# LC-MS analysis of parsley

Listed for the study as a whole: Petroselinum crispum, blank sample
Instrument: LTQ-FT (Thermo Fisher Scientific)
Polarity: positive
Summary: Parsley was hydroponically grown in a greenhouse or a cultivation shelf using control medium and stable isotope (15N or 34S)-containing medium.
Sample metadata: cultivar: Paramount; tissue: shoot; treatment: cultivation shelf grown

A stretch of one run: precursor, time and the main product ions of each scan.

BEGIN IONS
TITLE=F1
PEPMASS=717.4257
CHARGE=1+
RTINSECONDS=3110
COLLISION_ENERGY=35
271.1488 67
271.9901 17
448.3251 57
577.5251 38
615.5660 66
680.5921 100
698.4025 40
699.6451 69
700.8215 13
END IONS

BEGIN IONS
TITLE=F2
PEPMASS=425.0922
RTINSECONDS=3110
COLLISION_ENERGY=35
126.9245 4
158.9146 5
212.9904 4
230.9912 27
248.8575 15
261.1655 7
267.1785 3
272.9734 4
285.0167 3
303.1176 10
320.7319 7
363.3111 3
370.9478 6
380.3494 3
388.9110 35
404.1876 3
406.2961 42
407.0620 100
END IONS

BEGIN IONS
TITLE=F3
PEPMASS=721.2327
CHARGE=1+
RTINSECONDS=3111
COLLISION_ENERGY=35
271.0782 100
272.1136 37
433.0964 42
434.1040 24
557.3291 4
559.2665 5
560.3765 11
703.8309 2
END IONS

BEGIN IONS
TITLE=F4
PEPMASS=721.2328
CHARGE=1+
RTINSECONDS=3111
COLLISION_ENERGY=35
271.0649 100
433.1103 45
559.2419 10
END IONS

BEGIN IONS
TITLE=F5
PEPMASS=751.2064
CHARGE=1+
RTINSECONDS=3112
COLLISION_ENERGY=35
271.0590 75
433.0662 9
475.1494 4
503.2455 7
519.1594 100
665.0366 3
END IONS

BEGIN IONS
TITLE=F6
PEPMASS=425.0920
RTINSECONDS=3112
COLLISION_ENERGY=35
126.9472 2
231.1098 21
249.0088 13
260.9729 5
273.0839 4
285.1870 4
303.0584 11
371.1002 3
380.3686 4
388.4758 10
389.1780 31
406.1793 15
406.9818 100
END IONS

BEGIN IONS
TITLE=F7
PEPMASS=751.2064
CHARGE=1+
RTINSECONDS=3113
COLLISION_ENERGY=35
271.1358 73
433.1575 6
475.1932 3
503.3246 7
519.1719 100
665.1271 3
END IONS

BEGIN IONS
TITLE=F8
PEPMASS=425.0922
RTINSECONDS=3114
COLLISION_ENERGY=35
126.9731 5
159.0444 3
231.0254 22
248.8242 22
260.9952 4
273.0818 4
285.0574 3
303.1174 18
320.7799 5
352.8627 3
371.1966 3
388.9369 53
406.2901 38
407.0533 100
END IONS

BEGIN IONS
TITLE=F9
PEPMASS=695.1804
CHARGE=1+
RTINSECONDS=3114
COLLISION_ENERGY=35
271.1120 4
272.0638 2
299.1117 7
315.1132 100
477.0922 5
519.1919 4
563.1201 39
608.6462 2
609.3167 9
END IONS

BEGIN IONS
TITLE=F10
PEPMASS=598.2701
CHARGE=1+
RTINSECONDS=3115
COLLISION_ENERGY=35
213.0084 2
231.0997 16
248.2993 3
248.9732 21
260.9001 6
272.9721 3
285.0328 2
303.1347 6
321.0126 4
388.4280 4
389.1475 30
406.2828 12
407.0537 46
424.2130 12
424.9474 100
434.3474 4
463.2155 2
580.3185 4
END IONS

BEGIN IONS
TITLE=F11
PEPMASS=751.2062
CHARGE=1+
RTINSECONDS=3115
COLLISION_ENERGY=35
271.0755 72
272.1545 14
433.0903 5
475.1203 2
503.2501 8
504.2238 3
519.1277 100
520.1494 29
665.2253 3
END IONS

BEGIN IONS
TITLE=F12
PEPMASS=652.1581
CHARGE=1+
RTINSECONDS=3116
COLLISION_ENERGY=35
271.0618 100
272.1566 16
433.1838 5
475.1351 3
519.1376 60
520.2023 16
565.1536 5
END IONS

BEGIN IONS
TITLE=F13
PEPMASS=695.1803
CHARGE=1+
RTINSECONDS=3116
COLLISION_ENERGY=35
299.1064 7
315.1248 100
477.1472 6
519.2386 4
563.1772 38
609.1391 7
END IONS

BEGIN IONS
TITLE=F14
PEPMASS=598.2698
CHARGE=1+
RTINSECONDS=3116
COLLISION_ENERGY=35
212.9805 3
230.9415 24
248.7956 26
260.7750 4
270.2189 2
273.0473 2
285.1064 3
302.8282 9
320.9302 5
370.8629 4
389.0139 32
406.8458 67
424.1662 16
424.8474 100
434.3063 5
463.2977 2
580.3441 5
END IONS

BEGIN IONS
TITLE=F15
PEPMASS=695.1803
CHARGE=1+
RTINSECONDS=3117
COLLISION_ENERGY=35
299.1053 6
300.1094 3
315.1366 100
316.1429 23
477.1631 4
519.1093 4
563.1902 38
564.2640 13
609.1476 7
610.0776 3
END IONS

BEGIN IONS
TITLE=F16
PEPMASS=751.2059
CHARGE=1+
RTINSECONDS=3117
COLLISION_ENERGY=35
271.1078 78
272.1129 15
313.2783 2
433.1324 5
434.2495 3
503.1604 10
504.2662 5
519.1738 100
520.1963 31
END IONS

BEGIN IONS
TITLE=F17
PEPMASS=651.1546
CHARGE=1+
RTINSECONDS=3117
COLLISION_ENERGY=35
271.0746 100
272.0926 13
403.1631 2
433.0980 5
475.1888 4
519.1312 60
520.1768 12
565.0934 5
END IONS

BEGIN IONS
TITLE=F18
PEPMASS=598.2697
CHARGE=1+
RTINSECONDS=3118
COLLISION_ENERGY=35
213.0428 3
230.9722 24
248.7771 25
260.7646 6
270.1361 3
285.1104 4
302.8633 9
320.9885 2
370.9040 4
386.7665 3
389.0734 34
406.8605 75
416.1779 3
424.2739 21
424.9982 100
434.1960 5
463.4357 2
580.3466 3
END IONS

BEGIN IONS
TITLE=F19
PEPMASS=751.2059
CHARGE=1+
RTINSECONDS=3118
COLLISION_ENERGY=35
271.0818 82
272.0573 19
313.1611 2
433.1642 6
434.0712 3
503.1627 12
504.2560 4
519.1377 100
520.2797 44
733.4415 3
END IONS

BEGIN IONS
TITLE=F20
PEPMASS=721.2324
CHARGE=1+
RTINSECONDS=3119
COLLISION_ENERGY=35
271.0798 100
272.1258 81
273.1655 3
301.0445 2
433.0635 34
434.1221 56
435.0825 4
542.2982 2
559.4771 7
560.3538 20
561.3400 2
704.4295 5
END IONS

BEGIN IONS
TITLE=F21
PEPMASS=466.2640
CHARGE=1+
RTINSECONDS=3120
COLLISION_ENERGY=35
137.1196 7
155.0811 6
173.1115 20
179.1398 8
215.2152 6
221.0835 6
233.1869 12
251.0901 20
257.1107 11
258.7315 19
269.1443 17
281.1948 6
287.1898 100
290.0674 6
295.1095 23
317.1659 19
448.3610 12
449.3029 6
END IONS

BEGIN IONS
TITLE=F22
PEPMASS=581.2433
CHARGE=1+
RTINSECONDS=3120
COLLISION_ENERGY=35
237.1068 9
238.1726 8
285.0630 9
369.3733 40
373.0893 8
401.3737 12
402.2449 8
419.1558 12
447.5055 13
449.3640 11
462.9224 15
495.2913 8
534.6864 10
537.3605 100
543.0051 11
553.0588 8
562.6313 65
563.4418 70
END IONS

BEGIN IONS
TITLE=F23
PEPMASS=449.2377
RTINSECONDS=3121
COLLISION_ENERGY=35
217.1519 26
269.2597 9
270.9499 10
275.9642 18
276.9499 18
283.0477 12
287.1847 100
301.0547 14
317.2121 14
319.0565 74
347.1270 10
377.3556 11
383.4601 15
395.1572 11
413.0624 25
419.1443 19
430.1554 25
431.2025 97
END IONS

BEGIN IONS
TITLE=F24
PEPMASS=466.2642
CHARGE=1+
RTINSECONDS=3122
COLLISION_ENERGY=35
137.0844 7
155.0168 8
161.1284 6
173.0577 23
179.1501 7
215.1039 6
221.1154 6
233.1529 14
251.1125 22
257.1383 13
258.7647 23
263.1027 6
269.1915 18
281.1311 6
287.0936 100
294.9348 35
317.1815 15
448.2649 8
END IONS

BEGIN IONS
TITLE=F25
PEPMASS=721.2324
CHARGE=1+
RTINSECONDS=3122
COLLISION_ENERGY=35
271.0819 100
272.0715 71
273.2004 6
301.2120 14
415.0951 2
433.0992 35
434.2024 53
435.2545 4
559.5161 6
560.3140 20
704.2352 8
END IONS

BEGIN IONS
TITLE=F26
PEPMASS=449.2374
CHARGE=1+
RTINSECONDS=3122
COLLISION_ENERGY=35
173.0596 8
217.1385 38
251.1663 9
269.2007 9
287.2557 100
301.1185 17
319.1858 77
353.3651 8
377.2747 13
382.7420 12
395.2903 23
399.2173 9
412.7577 12
413.3692 9
417.3108 8
419.1492 14
430.2958 34
431.1876 100
END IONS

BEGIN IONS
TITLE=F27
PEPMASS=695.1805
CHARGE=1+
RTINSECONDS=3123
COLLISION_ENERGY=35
299.1557 8
300.1279 8
315.1449 95
316.1284 100
317.1525 18
477.2393 3
478.1041 7
479.2321 3
520.1989 5
546.2963 3
563.3135 17
564.1530 62
565.2043 22
609.2916 3
610.1459 12
611.1439 4
652.1651 2
678.2643 3
END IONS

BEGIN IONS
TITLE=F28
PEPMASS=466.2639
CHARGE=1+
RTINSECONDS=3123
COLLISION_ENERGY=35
155.0330 9
173.0896 24
179.0680 8
215.2029 6
221.1451 7
233.0512 13
239.1716 6
241.0415 7
251.1238 23
257.0190 11
258.7597 17
269.0599 21
287.1499 100
295.0160 29
317.1086 22
447.3643 9
448.2324 9
449.0013 7
END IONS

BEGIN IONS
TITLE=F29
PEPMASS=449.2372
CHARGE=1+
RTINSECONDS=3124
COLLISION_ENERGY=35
217.2413 17
245.1620 8
247.0555 8
269.0239 8
271.0034 8
275.8871 8
287.0845 87
301.0167 13
319.0602 70
377.2479 10
383.1357 11
395.3242 19
403.2533 8
413.3178 16
418.7252 10
430.3994 40
431.2698 100
432.1831 10
END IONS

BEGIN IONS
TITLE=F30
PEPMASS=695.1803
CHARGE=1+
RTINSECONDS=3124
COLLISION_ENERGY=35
299.0954 7
300.0989 9
301.1395 2
315.1459 100
316.1613 97
317.1098 18
477.1996 2
478.1375 5
520.2169 4
546.2125 2
563.3421 20
564.2087 61
565.1901 22
609.1616 2
610.1677 14
611.1476 5
652.1572 3
678.1989 2
END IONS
